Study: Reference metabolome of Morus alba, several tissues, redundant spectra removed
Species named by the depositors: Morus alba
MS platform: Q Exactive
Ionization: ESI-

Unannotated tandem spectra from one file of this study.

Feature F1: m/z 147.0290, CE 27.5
mass/charge,Height (%)
71.0125,100.0
59.0125,36.4
99.0076,28.2
72.9918,27.5
103.0582,26.2
87.0076,13.4
75.0075,12.2
85.0281,11.8
129.0379,9.9
57.0332,8.1
68.9971,6.0
102.0547,5.3
147.0293,5.3
101.0232,5.2
64.0179,5.1
122.8595,4.7
103.0525,4.3
139.0700,4.2
124.1438,4.1

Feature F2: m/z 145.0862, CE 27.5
mass/charge,Height (%)
99.0803,100.0
145.0861,26.2
100.0837,7.1
118.0400,6.0

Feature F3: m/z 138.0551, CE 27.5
mass/charge,Height (%)
138.0551,100.0
123.0316,81.9
124.0352,3.9

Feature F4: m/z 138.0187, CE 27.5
mass/charge,Height (%)
108.0205,100.0
138.0187,97.8
109.0239,5.9

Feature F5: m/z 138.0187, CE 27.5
mass/charge,Height (%)
138.0187,100.0
108.0206,99.7
109.0239,5.0
111.0077,4.6

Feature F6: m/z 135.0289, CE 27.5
mass/charge,Height (%)
75.0074,100.0
87.0075,27.2
135.0289,18.6
72.9918,16.1
59.0125,9.6
71.0124,7.6
65.9971,5.0
89.0232,4.6

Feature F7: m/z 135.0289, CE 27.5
mass/charge,Height (%)
75.0074,100.0
87.0075,27.2
135.0289,18.6
72.9918,16.1
59.0125,9.6
71.0124,7.6
65.9971,5.0
89.0232,4.6

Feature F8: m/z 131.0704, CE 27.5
mass/charge,Height (%)
85.0646,100.0
131.0704,30.0
85.0281,5.8
86.0680,5.3
89.0137,4.2

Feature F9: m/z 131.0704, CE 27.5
mass/charge,Height (%)
85.0647,100.0
131.0704,28.0
86.0680,4.7

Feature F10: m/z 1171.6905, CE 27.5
mass/charge,Height (%)
279.2327,100.0
447.2514,38.4
280.2361,5.2

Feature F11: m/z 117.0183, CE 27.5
mass/charge,Height (%)
73.0282,100.0
117.0183,10.2
99.0076,9.6
99.9246,7.0

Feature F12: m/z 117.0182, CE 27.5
mass/charge,Height (%)
73.0282,100.0
117.0182,9.1
99.0076,8.6

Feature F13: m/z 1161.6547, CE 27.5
mass/charge,Height (%)
279.2328,100.0
507.2727,88.3
481.2572,48.5
152.9949,44.5
245.0429,33.5
253.2172,16.2
171.0056,7.8
508.2758,6.1
280.2365,5.3
227.0324,4.0

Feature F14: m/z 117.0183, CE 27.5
mass/charge,Height (%)
73.0282,100.0
117.0183,10.2
99.0076,9.0

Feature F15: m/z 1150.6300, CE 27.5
mass/charge,Height (%)
474.2624,100.0
277.2172,85.8
196.0373,9.7
140.0108,5.6
475.2658,4.3

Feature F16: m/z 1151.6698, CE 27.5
mass/charge,Height (%)
255.2326,100.0
483.2725,72.3
152.9949,20.3
481.2569,6.3
482.2610,6.0
256.2361,4.3
245.0430,4.2

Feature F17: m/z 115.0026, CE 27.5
mass/charge,Height (%)
71.0125,100.0
87.0073,9.1
115.0027,7.8
59.0125,7.6

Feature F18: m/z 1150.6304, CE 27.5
mass/charge,Height (%)
474.2625,100.0
171.0056,24.1
152.9949,22.7
96.9684,8.4
475.2664,6.0

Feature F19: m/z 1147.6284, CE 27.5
mass/charge,Height (%)
559.1877,100.0
577.1984,33.7
101.0232,19.0
89.0232,16.1
837.4119,12.2
113.0233,11.2
277.2171,9.0
397.1355,9.0
179.0553,8.5
87.0076,8.2
125.0234,7.4
309.2069,7.1
161.0446,6.4
85.0283,5.6
560.1910,5.5
221.0658,4.3
415.1461,4.2

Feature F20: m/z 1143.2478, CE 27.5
mass/charge,Height (%)
505.0989,100.0
300.0275,87.4
271.0248,49.4
255.0298,25.0
301.0345,18.8
243.0297,8.8
506.1022,5.8
151.0028,5.3
593.1507,4.1

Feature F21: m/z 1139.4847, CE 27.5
mass/charge,Height (%)
481.2576,100.0
245.0429,78.9
152.9949,61.8
78.9578,60.2
253.2172,42.6
1139.4823,18.7
171.0054,16.1
482.2608,6.0
96.9684,4.9

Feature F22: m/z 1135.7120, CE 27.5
mass/charge,Height (%)
677.4970,100.0
678.4999,12.5
225.1604,11.3
83.0490,8.8
451.3287,8.7
101.0232,8.3

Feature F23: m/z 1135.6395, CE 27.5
mass/charge,Height (%)
481.2570,100.0
245.0429,60.9
152.9949,43.5
78.9578,31.2
253.2171,29.0
171.0056,12.3
482.2607,6.9

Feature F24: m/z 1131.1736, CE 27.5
mass/charge,Height (%)
505.0991,100.0
300.0274,90.2
315.0147,79.2
271.0247,70.9
537.0888,69.1
521.0934,49.3
287.0197,41.3
301.0348,40.8
151.0028,33.6
178.9978,32.2
316.0217,29.2
255.0295,28.8
332.0174,25.9
243.0296,19.2
317.0302,14.7
299.0200,14.2
107.0129,10.7
139.0028,9.8
203.0342,9.2
506.1025,9.1
154.9976,8.1
333.0251,7.2

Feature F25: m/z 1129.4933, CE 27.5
mass/charge,Height (%)
481.2572,100.0
245.0429,67.9
152.9949,47.8
78.9577,36.7
253.2171,30.0
171.0056,13.3
482.2600,6.7

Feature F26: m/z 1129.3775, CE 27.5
mass/charge,Height (%)
417.1554,100.0
181.0499,52.9
166.0263,40.2
151.0027,15.8
387.1086,11.7
463.1610,10.6
161.0599,9.5
135.0442,9.3
402.1315,8.3
418.1591,6.9
165.0549,6.6
137.0235,6.4
179.0706,5.5
301.1079,5.2

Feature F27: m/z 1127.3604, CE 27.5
mass/charge,Height (%)
519.1870,100.0
135.0441,27.7
101.0232,16.1
297.1132,11.9
520.1903,7.6
83.0126,7.1
91.0540,5.1

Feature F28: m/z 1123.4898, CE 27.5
mass/charge,Height (%)
481.2573,100.0
245.0429,76.0
78.9578,64.8
152.9949,64.4
253.2170,40.0
171.0055,16.7
1123.4889,14.8
96.9686,5.7
482.2613,4.7
227.0317,4.3

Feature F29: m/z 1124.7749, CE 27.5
mass/charge,Height (%)
307.1914,100.0
289.1810,52.4
199.1332,13.7
293.2123,11.9
275.2016,8.4
245.1906,7.0
171.1019,6.7
308.1949,5.2
123.0806,4.9
283.2646,4.1
508.3406,4.1

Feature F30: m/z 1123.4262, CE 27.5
mass/charge,Height (%)
417.1552,100.0
181.0498,54.6
166.0262,42.9
151.0027,17.3
387.1084,13.0
402.1318,7.4
137.0234,7.0
418.1587,6.2

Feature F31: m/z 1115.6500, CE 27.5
mass/charge,Height (%)
279.2328,100.0
447.2516,48.5
78.9578,6.9
280.2366,6.0
110.9842,4.9
185.0215,4.1

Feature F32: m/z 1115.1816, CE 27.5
mass/charge,Height (%)
521.0938,100.0
316.0223,56.1
505.0989,52.0
271.0247,48.3
300.0274,44.4
317.0295,23.9
301.0348,17.6
299.0197,16.1
287.0197,15.0
255.0296,14.0
522.0970,9.1
178.9978,8.9
151.0028,8.1
243.0296,8.1
165.9900,8.0
139.0028,7.8
506.1017,6.4
109.9998,6.3
166.9977,4.0

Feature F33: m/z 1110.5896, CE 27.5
mass/charge,Height (%)
593.2733,100.0
152.9949,50.7
78.9578,38.0
277.2172,29.3
241.0116,14.6
96.9684,6.6
315.0488,6.6
223.0010,6.5
594.2764,6.4

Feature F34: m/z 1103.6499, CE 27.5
mass/charge,Height (%)
185.0213,100.0
421.2360,46.5
110.9841,41.0
253.2170,33.8
78.9577,31.1
152.9948,4.2

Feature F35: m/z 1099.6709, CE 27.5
mass/charge,Height (%)
481.2572,100.0
245.0430,52.6
152.9950,38.3
78.9578,24.4
253.2171,23.9
171.0055,9.2
482.2601,5.0

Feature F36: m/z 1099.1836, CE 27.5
mass/charge,Height (%)
505.0987,100.0
300.0274,84.0
271.0247,50.7
255.0296,25.9
301.0345,20.7
243.0296,9.1
506.1022,6.9
593.1506,6.7
151.0027,5.1
227.0344,4.0

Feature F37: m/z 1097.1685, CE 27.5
mass/charge,Height (%)
805.1259,100.0
1009.1884,68.1
178.9978,39.9
601.0619,39.6
151.0027,35.9
419.0412,29.0
269.0089,27.0
271.0251,23.4
300.0274,21.5
755.2017,15.4
625.1400,14.4
169.0135,14.3
255.0298,14.3
107.0128,13.3
967.1797,12.8
418.0328,12.0
806.1266,8.3
405.0630,7.4
83.0126,7.3
1010.1957,7.2
153.0191,6.5
299.0186,6.1

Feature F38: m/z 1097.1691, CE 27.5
mass/charge,Height (%)
805.1261,100.0
1009.1899,67.1
178.9979,57.6
419.0406,45.0
601.0630,40.1
151.0027,38.1
269.0092,36.8
255.0299,23.7
107.0128,18.7
284.0325,17.7
418.0317,17.1
271.0250,17.0
169.0136,16.9
740.2112,13.4
227.0345,13.1
300.0276,13.1
152.0106,12.7
806.1293,12.4
609.1456,12.0
153.0181,10.6
967.1713,10.4
421.0580,9.9

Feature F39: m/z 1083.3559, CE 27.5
mass/charge,Height (%)
300.0275,100.0
609.1460,93.5
271.0247,49.4
301.0349,38.3
255.0296,23.8
151.0028,9.8
243.0295,8.7
610.1485,6.5
178.9977,4.6

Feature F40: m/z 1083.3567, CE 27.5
mass/charge,Height (%)
609.1460,100.0
300.0275,69.1
271.0248,31.9
301.0348,27.3
255.0298,15.3
610.1495,7.2
151.0028,6.3
243.0298,5.0

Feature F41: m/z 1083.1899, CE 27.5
mass/charge,Height (%)
505.0989,100.0
300.0275,50.2
301.0352,37.7
489.1040,27.9
255.0297,25.6
271.0247,22.9
285.0402,21.2
284.0328,18.4
227.0346,9.2
506.1012,7.3
243.0297,6.3
165.9899,6.1
110.0000,4.9
151.0029,4.9
139.0028,4.8

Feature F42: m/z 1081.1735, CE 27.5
mass/charge,Height (%)
789.1312,100.0
151.0028,67.4
178.9979,56.6
585.0679,48.0
993.1933,45.7
403.0457,43.3
267.0663,27.6
107.0127,25.9
153.0184,20.6
152.0106,19.4
285.0767,17.8
285.0404,16.0
169.0134,15.5
83.0126,11.5
375.0507,9.7
447.0857,9.3
790.1341,8.9
255.0296,8.2
124.0156,7.4
269.0089,7.1
402.0394,6.4
191.0550,6.0

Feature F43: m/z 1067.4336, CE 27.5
mass/charge,Height (%)
135.0442,100.0
315.1239,60.4
519.1874,33.0
193.0864,18.5
109.0284,15.6
121.0285,11.1
91.0541,10.9
175.0760,5.6
316.1274,5.5
163.0756,4.6
520.1912,4.4

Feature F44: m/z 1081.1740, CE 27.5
mass/charge,Height (%)
993.1946,100.0
789.1310,77.6
178.9978,54.3
151.0029,45.7
951.1807,18.8
152.0108,17.9
255.0301,16.5
107.0126,16.4
169.0134,14.0
585.0677,13.6
994.1974,12.9
389.0236,12.1
407.0416,11.7
227.0345,11.2
609.1479,10.2
567.0583,9.7
254.0225,7.8
284.0330,7.8
389.0746,7.5
193.0132,7.4
271.0252,7.4
403.0441,7.1

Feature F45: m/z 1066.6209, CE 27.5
mass/charge,Height (%)
571.2889,100.0
255.2327,48.9
78.9577,38.1
152.9949,38.1
241.0115,21.3
572.2925,8.2
96.9684,7.6
315.0486,5.7

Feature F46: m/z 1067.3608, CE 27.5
mass/charge,Height (%)
593.1512,100.0
285.0403,66.4
284.0327,49.8
255.0298,37.5
227.0346,21.2
594.1543,11.6
229.0506,7.9
286.0440,5.2
257.0457,5.0
256.0352,4.4

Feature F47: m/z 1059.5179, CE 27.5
mass/charge,Height (%)
1059.5177,100.0
133.0285,74.2
93.0334,65.9
191.0554,60.7
177.0184,38.2
135.0442,33.4
173.0448,30.0
867.4536,25.3
178.0262,17.4
134.0365,14.9
885.4637,14.6
85.0283,12.1
87.0077,11.1
105.0334,10.7
179.0340,9.8
137.0235,8.8
111.0440,8.6
841.4722,7.4
351.0718,6.8
161.0238,5.8
155.0343,5.2
277.2167,5.2

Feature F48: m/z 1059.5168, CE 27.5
mass/charge,Height (%)
1059.5166,100.0
93.0333,76.1
135.0441,55.5
191.0553,44.3
173.0447,43.6
133.0285,34.6
177.0184,20.5
867.4534,18.6
555.2844,13.9
179.0340,13.5
351.0718,10.3
87.0075,9.9
111.0441,8.0
885.4618,7.8
137.0232,7.7
178.0260,7.7
134.0363,7.4
85.0284,6.3
151.0392,5.8
215.0555,5.0
80.9639,4.7
105.0332,4.2

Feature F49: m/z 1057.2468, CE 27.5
mass/charge,Height (%)
463.0882,100.0
300.0274,70.7
271.0248,37.4
301.0350,33.9
255.0297,21.2
464.0912,7.4
243.0297,7.1
151.0027,7.0
593.1510,4.8
284.0328,4.3
178.9981,4.2

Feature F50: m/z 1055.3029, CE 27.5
mass/charge,Height (%)
519.1871,100.0
135.0442,28.1
73.0282,21.0
101.0232,16.6
297.1132,11.5
243.0663,8.1
83.0126,7.3
520.1909,6.4
191.0548,4.7
91.0542,4.2
109.0284,4.2
113.0234,4.2

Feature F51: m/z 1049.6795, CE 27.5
mass/charge,Height (%)
255.2327,100.0
480.3095,97.9
78.9578,16.9
224.0688,8.3
481.3127,5.3
256.2361,4.3

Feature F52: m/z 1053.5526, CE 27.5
mass/charge,Height (%)
571.2887,100.0
255.2327,50.6
78.9577,38.6
152.9949,36.7
241.0114,21.3
96.9684,7.4
572.2924,7.3
315.0488,6.1

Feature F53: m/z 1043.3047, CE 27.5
mass/charge,Height (%)
191.0554,100.0
593.1511,27.3
285.0403,18.8
257.0818,12.9
284.0326,12.9
187.0758,10.9
255.0297,9.5
449.1450,7.7
85.0282,7.3
227.0344,7.3
93.0334,4.6

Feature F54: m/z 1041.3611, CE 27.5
mass/charge,Height (%)
135.0441,100.0
315.1238,56.6
519.1870,30.0
193.0863,19.2
109.0284,16.0
121.0285,10.5
91.0541,10.1
175.0756,5.9

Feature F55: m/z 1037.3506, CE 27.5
mass/charge,Height (%)
489.1039,100.0
285.0402,76.9
284.0326,73.3
255.0297,54.7
227.0345,23.7
490.1074,10.8
229.0499,9.9
257.0454,5.5
286.0445,5.3
256.0348,4.2

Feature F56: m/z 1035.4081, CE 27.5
mass/charge,Height (%)
417.1553,100.0
181.0499,60.2
166.0263,50.8
151.0028,22.4
387.1086,14.1
137.0234,9.0
402.1324,8.4
418.1587,7.3

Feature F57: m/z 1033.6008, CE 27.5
mass/charge,Height (%)
341.2330,100.0
293.2122,95.4
171.1018,48.8
415.1456,35.7
397.1349,32.2
84.0204,10.0
97.0282,8.6
342.2364,8.4
253.1442,8.1
235.1334,7.9
99.0439,7.5
101.0233,7.3
89.0232,6.9
193.1227,6.6
691.3547,6.6
81.0333,5.7
195.1385,5.5
291.1964,5.2
83.0489,4.5
125.0961,4.5
294.2147,4.4
85.0282,4.3

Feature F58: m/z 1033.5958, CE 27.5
mass/charge,Height (%)
341.2331,100.0
397.1349,64.5
293.2123,46.1
171.1019,38.0
415.1457,29.5
275.2014,17.7
225.1491,16.8
101.0232,11.3
89.0232,11.1
193.1227,10.8
97.0647,7.8
243.1601,6.4
691.3521,6.1
84.0204,5.8
342.2360,5.6
235.0817,5.5
97.0283,5.1
113.0233,5.0
121.1013,4.4
125.0234,4.4
211.1334,4.2
119.0339,4.0

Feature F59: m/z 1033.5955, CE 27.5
mass/charge,Height (%)
341.2331,100.0
397.1349,55.8
293.2123,53.6
171.1018,38.1
415.1459,31.1
225.1491,15.1
275.2015,13.4
89.0232,11.3
193.1227,10.2
101.0233,9.9
243.1594,8.0
691.3525,6.8
97.0646,6.2
113.0234,5.8
84.0205,5.7
211.1331,5.5
342.2368,5.5
235.0816,5.3
183.1380,5.2
97.0281,4.4

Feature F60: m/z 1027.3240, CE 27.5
mass/charge,Height (%)
529.2081,100.0
135.0442,93.0
203.1071,93.0
325.1445,58.0
189.0914,40.1
121.0284,33.5
147.0442,18.8
109.0284,16.0
177.0913,16.0
365.1392,15.7
530.2110,12.0
134.0364,11.8
91.0541,11.5
217.0865,9.3
215.1070,7.5
159.0443,7.2
255.1026,6.6
148.0523,6.1
173.0594,4.5
205.0864,4.5
93.0335,4.1
204.1103,4.1

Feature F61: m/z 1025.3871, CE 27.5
mass/charge,Height (%)
429.2491,100.0
135.0078,73.3
339.0722,64.6
153.0184,48.6
447.2595,39.0
489.2699,37.2
91.0177,33.3
109.0283,16.1
71.0126,12.7
85.0282,8.5
191.0548,8.5
430.2520,7.1
135.0436,5.5
101.0234,5.3
285.2072,5.1
113.0234,4.1
448.2633,4.1

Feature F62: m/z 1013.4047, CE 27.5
mass/charge,Height (%)
135.0442,100.0
535.2185,87.4
251.1287,23.1
373.1656,18.9
163.0756,14.4
109.0284,13.4
148.0521,10.4
91.0541,10.1
536.2215,7.7
191.0553,7.3
121.0285,7.2
477.1769,6.9
315.1238,4.8
233.1178,4.4
93.0334,4.0

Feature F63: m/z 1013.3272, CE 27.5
mass/charge,Height (%)
135.0442,100.0
315.1238,64.8
519.1871,31.3
109.0284,18.1
193.0863,17.4
121.0285,11.4
191.0554,10.7
91.0541,10.1
93.0334,8.0
449.1461,6.1
175.0756,6.0
136.0475,4.5
316.1268,4.2
163.0755,4.1
